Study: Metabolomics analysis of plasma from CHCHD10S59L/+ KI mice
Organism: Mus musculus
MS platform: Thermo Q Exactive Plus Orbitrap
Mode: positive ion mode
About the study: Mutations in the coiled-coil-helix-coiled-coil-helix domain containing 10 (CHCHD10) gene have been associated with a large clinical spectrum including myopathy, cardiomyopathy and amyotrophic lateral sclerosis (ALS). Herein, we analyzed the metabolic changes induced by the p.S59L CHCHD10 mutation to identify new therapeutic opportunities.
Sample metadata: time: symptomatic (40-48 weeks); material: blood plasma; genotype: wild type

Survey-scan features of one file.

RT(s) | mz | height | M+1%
206 | 171.085 | 3.5e5 | -
207 | 205.134 | 5.8e5 | -
207 | 360.147 | 3.7e5 | -
209 | 195.077 | 2.6e5 | -
210 | 471.185 | 2.7e5 | 23
211 | 432.282 | 1.0e6 | 23
211 | 303.117 | 6.5e5 | -
211 | 83.061 | 1.7e6 | -
211 | 265.130 | 3.3e5 | -
212 | 455.190 | 1.5e6 | 24
212 | 228.098 | 5.9e5 | -
214 | 308.118 | 5.6e5 | 13
215 | 242.095 | 8.5e5 | -
216 | 105.071 | 4.3e5 | -
216 | 112.076 | 5.7e5 | -
217 | 342.140 | 1.4e6 | -
217 | 157.134 | 5.6e5 | -
217 | 364.122 | 3.0e5 | -
217 | 272.150 | 2.5e5 | 18
218 | 238.064 | 9.1e5 | -
218 | 200.140 | 8.3e5 | -
218 | 240.061 | 3.1e5 | -
218 | 325.213 | 2.8e5 | -
219 | 683.427 | 2.5e5 | -
219 | 221.037 | 2.3e5 | -
220 | 170.118 | 5.4e5 | -
220 | 140.107 | 3.4e5 | -
220 | 72.082 | 4.3e5 | -
221 | 253.192 | 2.8e5 | 26
222 | 342.141 | 5.3e5 | -
222 | 307.128 | 1.2e6 | -
222 | 389.154 | 2.4e5 | -
223 | 307.139 | 3.8e5 | -
223 | 330.167 | 9.5e5 | -
223 | 60.045 | 6.0e5 | -
224 | 375.225 | 3.5e5 | -
224 | 213.087 | 4.1e5 | -
225 | 126.067 | 1.8e6 | -
225 | 235.108 | 3.4e5 | 19
225 | 308.132 | 2.3e5 | -
225 | 342.141 | 9.0e5 | -
225 | 334.250 | 2.4e5 | -
226 | 112.076 | 5.3e5 | -
226 | 88.113 | 2.5e5 | -
229 | 355.173 | 2.4e5 | -
229 | 310.192 | 2.3e5 | -
231 | 160.108 | 3.1e5 | -
231 | 136.048 | 2.3e5 | -
231 | 201.984 | 6.4e5 | -
231 | 160.076 | 3.7e5 | -
231 | 86.072 | 2.7e5 | -
232 | 115.064 | 1.5e6 | -
232 | 418.254 | 9.5e5 | -
233 | 74.061 | 7.1e5 | -
234 | 419.257 | 3.2e5 | -
234 | 74.061 | 7.2e5 | -
234 | 114.055 | 4.4e5 | -
234 | 160.076 | 3.9e5 | 11
235 | 61.041 | 9.5e5 | -
235 | 273.106 | 1.2e6 | -
235 | 377.154 | 5.5e5 | -
236 | 364.122 | 4.9e5 | -
236 | 217.119 | 4.8e5 | 15
236 | 152.107 | 2.7e5 | -
236 | 180.087 | 2.3e5 | -
237 | 155.155 | 5.7e5 | -
237 | 162.128 | 4.5e5 | -
237 | 163.031 | 2.4e5 | -
237 | 375.193 | 2.5e5 | -
237 | 177.047 | 3.2e5 | -
237 | 60.045 | 4.3e5 | -
238 | 170.118 | 5.9e5 | -
239 | 61.041 | 9.0e5 | -
239 | 305.133 | 5.1e5 | -
239 | 205.042 | 3.6e5 | 13
239 | 296.259 | 3.0e5 | -
239 | 125.015 | 2.7e5 | -
239 | 114.092 | 6.4e5 | -
239 | 96.045 | 2.7e5 | -
239 | 112.076 | 5.9e5 | -
241 | 74.061 | 6.8e5 | -
243 | 203.103 | 2.5e5 | -
244 | 342.140 | 1.1e6 | -
244 | 476.308 | 7.2e5 | 23
244 | 400.117 | 6.7e5 | -
244 | 364.122 | 2.4e5 | -
244 | 114.092 | 6.2e5 | -
244 | 393.241 | 2.5e5 | -
245 | 154.123 | 2.9e5 | -
247 | 184.064 | 1.2e6 | -
247 | 61.041 | 8.6e5 | -
248 | 222.098 | 2.8e5 | -
248 | 86.061 | 6.2e5 | -
249 | 130.159 | 4.6e5 | -
250 | 342.141 | 6.2e5 | -
250 | 402.214 | 8.2e5 | 21
250 | 112.076 | 5.6e5 | -
251 | 239.176 | 1.6e6 | 16
251 | 269.115 | 8.2e5 | -
252 | 448.266 | 2.7e5 | -
253 | 360.147 | 5.2e5 | -
253 | 328.322 | 3.1e5 | -
255 | 172.061 | 6.0e5 | 8
255 | 130.050 | 1.1e6 | 6
255 | 211.069 | 3.0e5 | -
255 | 258.171 | 1.2e6 | 16
255 | 84.045 | 3.9e5 | -
256 | 86.061 | 1.0e6 | 5
256 | 190.091 | 2.4e5 | -
257 | 60.045 | 5.5e5 | -
258 | 276.099 | 2.3e5 | -
259 | 342.140 | 1.3e6 | 11
259 | 175.072 | 5.3e5 | 10
259 | 158.045 | 2.4e5 | -
259 | 264.196 | 2.4e5 | 22
260 | 197.054 | 2.9e5 | -
260 | 435.252 | 3.6e5 | -
262 | 434.249 | 1.2e6 | -
262 | 256.092 | 1.4e6 | -
264 | 316.188 | 9.0e5 | 16
265 | 364.122 | 4.3e5 | -
265 | 325.249 | 3.3e5 | -
265 | 305.134 | 3.2e5 | -
265 | 296.259 | 2.5e5 | -
266 | 252.079 | 3.7e5 | 17
269 | 229.228 | 2.4e5 | -
269 | 112.076 | 5.5e5 | -
269 | 256.191 | 3.4e5 | 18
271 | 221.111 | 4.7e5 | -
271 | 432.233 | 4.8e5 | 27
272 | 323.234 | 2.3e5 | -
272 | 342.140 | 1.6e6 | 15
272 | 364.122 | 2.8e5 | -
274 | 323.164 | 2.3e5 | -
275 | 342.140 | 1.0e6 | -
277 | 112.076 | 5.6e5 | 7
278 | 348.266 | 3.2e5 | -
278 | 383.255 | 4.8e5 | -
278 | 301.286 | 4.0e5 | -
279 | 70.066 | 5.9e5 | -
280 | 420.233 | 6.6e5 | -
280 | 173.071 | 3.0e5 | -
280 | 454.390 | 2.8e5 | -
280 | 112.076 | 5.7e5 | 9
280 | 429.972 | 2.4e5 | -
281 | 414.133 | 5.6e5 | -
281 | 428.964 | 2.7e5 | -
281 | 251.037 | 1.6e6 | 4
282 | 520.334 | 5.0e5 | 28
282 | 303.949 | 4.4e5 | -
282 | 108.012 | 1.6e6 | -
282 | 167.049 | 9.2e5 | -
282 | 127.022 | 4.1e5 | -
282 | 751.099 | 3.0e5 | 29
282 | 501.067 | 8.0e5 | 16
282 | 205.098 | 2.8e5 | -
282 | 626.083 | 6.2e5 | 19
282 | 448.343 | 2.4e5 | 40
282 | 773.080 | 2.3e5 | -
283 | 376.052 | 4.3e5 | -
283 | 220.968 | 3.0e5 | -
283 | 173.093 | 2.3e5 | -
283 | 60.057 | 5.7e5 | -
283 | 180.087 | 4.0e5 | -
283 | 189.087 | 2.8e5 | -
283 | 299.954 | 2.5e5 | -
283 | 203.103 | 2.4e5 | -
286 | 319.151 | 4.5e5 | -
287 | 160.108 | 2.4e5 | -
288 | 73.029 | 2.4e5 | -
288 | 261.972 | 2.3e5 | -
288 | 305.135 | 7.5e5 | -
288 | 173.093 | 2.5e5 | -
289 | 112.076 | 5.6e5 | -
289 | 339.229 | 1.6e6 | 17
289 | 254.095 | 4.5e5 | -
289 | 231.098 | 3.5e5 | -
289 | 153.066 | 3.0e5 | -
289 | 325.250 | 2.7e5 | -
289 | 240.079 | 2.6e5 | -
289 | 112.051 | 2.4e5 | -
289 | 305.135 | 1.8e6 | -
289 | 319.151 | 1.1e6 | -
289 | 330.203 | 6.9e5 | -
289 | 180.087 | 5.4e5 | -
289 | 173.093 | 5.1e5 | -
289 | 125.071 | 5.0e5 | -
289 | 321.130 | 4.7e5 | -
289 | 221.093 | 4.7e5 | 16
289 | 203.103 | 4.6e5 | -
289 | 143.082 | 4.3e5 | -
289 | 185.093 | 4.1e5 | -
289 | 364.123 | 4.0e5 | -
289 | 171.077 | 4.0e5 | -
289 | 189.087 | 3.9e5 | -
289 | 323.146 | 3.8e5 | -
289 | 157.098 | 3.6e5 | -
289 | 201.087 | 3.4e5 | -
289 | 339.141 | 3.3e5 | -
289 | 467.189 | 3.1e5 | -
289 | 155.082 | 2.8e5 | -
289 | 190.108 | 2.4e5 | -
289 | 163.080 | 2.3e5 | -
290 | 428.375 | 1.0e6 | 26
290 | 444.233 | 2.8e5 | -
291 | 128.082 | 4.2e5 | -
292 | 305.135 | 8.4e5 | -
292 | 143.082 | 4.0e5 | -
292 | 189.087 | 3.3e5 | -
292 | 173.093 | 2.9e5 | -
292 | 203.103 | 2.5e5 | -
292 | 171.077 | 2.3e5 | -
292 | 74.072 | 1.2e6 | -
294 | 112.076 | 5.9e5 | -
294 | 188.103 | 2.4e5 | -
295 | 305.135 | 1.1e6 | -
295 | 319.151 | 6.1e5 | -
295 | 143.082 | 4.5e5 | -
295 | 125.071 | 4.5e5 | -
295 | 173.092 | 4.2e5 | -
295 | 330.203 | 4.0e5 | -
295 | 157.097 | 3.6e5 | -
295 | 203.103 | 2.6e5 | -
295 | 189.087 | 2.4e5 | -
295 | 171.077 | 2.4e5 | -
295 | 118.123 | 2.7e5 | -
296 | 319.151 | 1.6e6 | 15
296 | 143.082 | 1.6e6 | -
296 | 170.118 | 1.3e6 | -
296 | 173.092 | 1.2e6 | -
296 | 157.098 | 9.7e5 | -
296 | 180.087 | 9.0e5 | -
296 | 203.103 | 8.5e5 | -
296 | 189.087 | 8.4e5 | -
296 | 113.071 | 8.3e5 | -
296 | 125.071 | 8.3e5 | -
296 | 171.077 | 7.5e5 | -
296 | 330.203 | 7.2e5 | -
296 | 201.087 | 6.8e5 | -
296 | 231.098 | 6.1e5 | -
296 | 104.108 | 5.3e5 | -
296 | 185.093 | 5.1e5 | -
296 | 141.066 | 5.1e5 | -
296 | 156.102 | 5.0e5 | -
296 | 81.046 | 4.9e5 | -
296 | 129.066 | 4.8e5 | -
296 | 95.061 | 4.7e5 | -
296 | 323.146 | 4.7e5 | -
296 | 159.077 | 4.5e5 | -
296 | 296.259 | 4.5e5 | -
296 | 325.249 | 4.4e5 | 17
296 | 153.066 | 4.4e5 | -
296 | 97.040 | 3.9e5 | -
296 | 127.087 | 3.8e5 | -
296 | 254.095 | 3.8e5 | -
296 | 245.114 | 3.7e5 | -
296 | 187.108 | 3.7e5 | -
296 | 155.082 | 3.6e5 | -
296 | 188.129 | 3.5e5 | -
296 | 210.161 | 3.4e5 | -
296 | 233.114 | 3.4e5 | -
296 | 112.051 | 3.3e5 | -
296 | 217.082 | 3.3e5 | -
296 | 97.077 | 3.2e5 | -
296 | 59.061 | 3.2e5 | -
296 | 187.072 | 3.2e5 | -
296 | 85.029 | 3.1e5 | -
296 | 142.050 | 3.0e5 | -
296 | 351.140 | 2.9e5 | -
296 | 99.056 | 2.8e5 | -
296 | 97.029 | 2.8e5 | -
296 | 208.082 | 2.5e5 | -
296 | 240.079 | 2.5e5 | -
296 | 190.108 | 2.5e5 | -
296 | 139.051 | 2.4e5 | -
296 | 335.146 | 2.4e5 | -
296 | 337.125 | 2.4e5 | -
296 | 219.098 | 2.3e5 | -
296 | 190.071 | 2.3e5 | -
297 | 339.141 | 3.0e5 | -
299 | 425.347 | 4.2e5 | -
300 | 319.151 | 6.3e5 | 13
300 | 189.087 | 3.4e5 | -
300 | 305.135 | 8.7e5 | -
300 | 180.087 | 3.4e5 | -
300 | 203.103 | 2.8e5 | -
300 | 323.146 | 2.7e5 | -
300 | 424.343 | 1.4e6 | -
302 | 305.135 | 1.2e6 | 13
302 | 143.082 | 8.4e5 | -
302 | 61.041 | 7.4e5 | -
302 | 173.093 | 7.0e5 | -
302 | 170.118 | 7.0e5 | -
302 | 319.151 | 5.8e5 | 14
302 | 125.071 | 5.6e5 | -
302 | 189.087 | 5.0e5 | -
302 | 203.103 | 4.6e5 | -
302 | 231.098 | 4.2e5 | -
302 | 157.098 | 4.2e5 | -
302 | 330.203 | 4.1e5 | -
302 | 171.077 | 3.9e5 | -
302 | 180.087 | 3.9e5 | -
302 | 113.072 | 3.7e5 | -
302 | 201.087 | 3.6e5 | -
302 | 104.108 | 3.4e5 | -
302 | 185.093 | 3.2e5 | -
302 | 153.066 | 2.9e5 | -
302 | 95.061 | 2.9e5 | -
302 | 239.149 | 2.9e5 | -
302 | 159.077 | 2.8e5 | -
302 | 129.066 | 2.5e5 | -
302 | 155.082 | 2.4e5 | -
302 | 217.082 | 2.3e5 | -
302 | 325.249 | 6.2e5 | 19
302 | 296.259 | 5.7e5 | -
302 | 530.349 | 2.5e5 | -
302 | 254.095 | 2.5e5 | -
302 | 114.092 | 6.2e5 | -
304 | 123.100 | 2.8e5 | -
304 | 136.112 | 5.8e5 | 14
305 | 174.149 | 1.4e6 | -
305 | 216.069 | 3.6e5 | 14
305 | 86.061 | 6.2e5 | -
305 | 209.096 | 5.6e5 | -
308 | 140.082 | 4.3e5 | -
308 | 296.259 | 2.4e5 | -
308 | 245.093 | 3.2e5 | 16
309 | 398.328 | 1.2e6 | 27
309 | 282.280 | 1.2e6 | 20
309 | 114.067 | 1.1e6 | -
309 | 305.135 | 1.0e6 | 12
309 | 143.082 | 9.8e5 | -
309 | 170.118 | 9.1e5 | -
309 | 296.259 | 8.6e5 | -
309 | 325.249 | 6.9e5 | 15
309 | 173.093 | 6.7e5 | -
309 | 125.071 | 6.0e5 | -
309 | 157.098 | 5.4e5 | -
309 | 231.098 | 5.1e5 | -
309 | 203.103 | 4.8e5 | -
309 | 171.077 | 4.8e5 | -
309 | 113.072 | 4.7e5 | -
309 | 330.203 | 4.3e5 | -
309 | 189.087 | 4.3e5 | -
309 | 146.981 | 4.2e5 | -
309 | 180.087 | 4.1e5 | -
309 | 530.349 | 3.8e5 | -
309 | 195.123 | 3.7e5 | -
309 | 132.066 | 3.3e5 | -
309 | 141.066 | 3.1e5 | -
309 | 319.151 | 3.1e5 | -
309 | 185.093 | 3.1e5 | -
309 | 280.264 | 3.0e5 | -
309 | 343.144 | 3.0e5 | -
309 | 341.317 | 3.0e5 | -
309 | 201.087 | 2.9e5 | -
309 | 104.108 | 2.9e5 | -
309 | 114.056 | 2.9e5 | -
309 | 95.061 | 2.8e5 | -
309 | 188.129 | 2.8e5 | -
309 | 217.082 | 2.8e5 | -
309 | 153.066 | 2.7e5 | -
309 | 187.072 | 2.5e5 | -
309 | 159.077 | 2.4e5 | -
309 | 254.095 | 2.4e5 | -
309 | 129.066 | 2.4e5 | -
309 | 155.082 | 2.3e5 | -
312 | 396.312 | 3.1e5 | 24
313 | 111.056 | 1.3e6 | -
313 | 143.082 | 1.0e6 | -
313 | 170.118 | 9.5e5 | -
313 | 305.135 | 7.7e5 | 12
313 | 173.092 | 7.0e5 | -
313 | 125.071 | 6.2e5 | -
313 | 189.087 | 5.9e5 | -
313 | 157.098 | 5.7e5 | -
313 | 113.071 | 5.6e5 | -
313 | 203.103 | 5.5e5 | -
313 | 231.098 | 5.3e5 | -
313 | 171.077 | 5.1e5 | -
313 | 180.087 | 4.8e5 | -
313 | 97.040 | 4.4e5 | -
313 | 201.087 | 3.8e5 | -
313 | 296.259 | 3.8e5 | -
313 | 81.046 | 3.8e5 | -
313 | 129.066 | 3.7e5 | -
313 | 188.128 | 3.6e5 | -
313 | 141.066 | 3.5e5 | -
313 | 153.066 | 3.4e5 | -
313 | 159.077 | 3.4e5 | -
313 | 330.203 | 3.4e5 | -
313 | 104.108 | 3.2e5 | -
313 | 185.093 | 3.0e5 | -
313 | 95.061 | 2.8e5 | -
313 | 97.077 | 2.8e5 | -
313 | 217.082 | 2.6e5 | -
313 | 187.072 | 2.6e5 | -
313 | 127.087 | 2.4e5 | -
313 | 99.056 | 2.3e5 | -
313 | 210.161 | 2.3e5 | -
